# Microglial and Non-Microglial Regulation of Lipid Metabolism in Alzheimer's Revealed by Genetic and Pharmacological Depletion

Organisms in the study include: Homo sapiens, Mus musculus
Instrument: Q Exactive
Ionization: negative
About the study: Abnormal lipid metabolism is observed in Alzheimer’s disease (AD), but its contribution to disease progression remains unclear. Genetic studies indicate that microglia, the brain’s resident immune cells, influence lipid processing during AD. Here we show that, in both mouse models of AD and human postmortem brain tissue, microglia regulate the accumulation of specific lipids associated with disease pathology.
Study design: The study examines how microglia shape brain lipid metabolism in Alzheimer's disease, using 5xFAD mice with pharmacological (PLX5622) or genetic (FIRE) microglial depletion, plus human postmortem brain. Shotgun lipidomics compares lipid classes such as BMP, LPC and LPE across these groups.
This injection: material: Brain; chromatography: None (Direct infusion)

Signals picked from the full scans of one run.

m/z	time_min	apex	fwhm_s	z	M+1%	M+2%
687.621	0.09	1.3e5	21	-	-	-
850.488	0.09	1.2e5	22	-	-	-
804.468	0.09	1.2e5	24	-	-	-
738.386	0.09	1.1e5	6	-	-	-
892.926	0.09	1.1e5	5	-	-	-
743.684	0.09	1.0e5	5	-	-	-
506.322	0.09	1.0e5	17	-	-	-
771.678	0.09	9.6e4	6	-	-	-
699.622	0.09	8.7e4	6	-	-	-
760.655	0.10	1.5e5	23	1	61	-
704.611	0.10	1.3e5	10	-	-	-
796.727	0.10	1.2e5	27	-	-	-
910.549	0.10	7.6e4	6	-	-	-
760.673	0.10	1.1e5	14	-	-	-
850.567	0.10	1.1e5	9	-	-	-
775.484	0.10	1.0e5	3	-	-	-
817.612	0.10	1.0e5	10	-	-	-
542.968	0.10	9.5e4	4	-	-	-
829.487	0.11	1.2e5	10	-	-	-
872.590	0.11	7.1e4	4	-	-	-
788.822	0.12	8.1e4	2	-	-	-
617.543	0.12	6.9e4	5	-	-	-
684.603	0.13	3.3e5	24	-	-	-
790.593	0.13	8.1e4	3	-	-	-
675.586	0.13	7.9e4	8	-	-	-
551.314	0.13	7.9e4	6	-	-	-
671.608	0.13	7.8e4	3	-	-	-
787.526	0.14	3.3e5	11	-	-	-
837.533	0.14	3.0e5	35	-	-	-
714.649	0.14	1.9e5	19	-	-	-
768.696	0.14	1.7e5	19	-	-	-
742.680	0.14	1.6e5	19	-	-	-
795.531	0.14	1.2e5	4	-	-	-
844.539	0.14	9.5e4	4	-	-	-
798.707	0.14	9.5e4	6	-	-	-
606.465	0.14	9.1e4	5	-	-	-
903.601	0.14	8.9e4	5	-	-	-
680.507	0.14	8.6e4	5	-	-	-
592.486	0.14	7.8e4	5	-	-	-
770.712	0.16	9.4e4	5	-	-	-
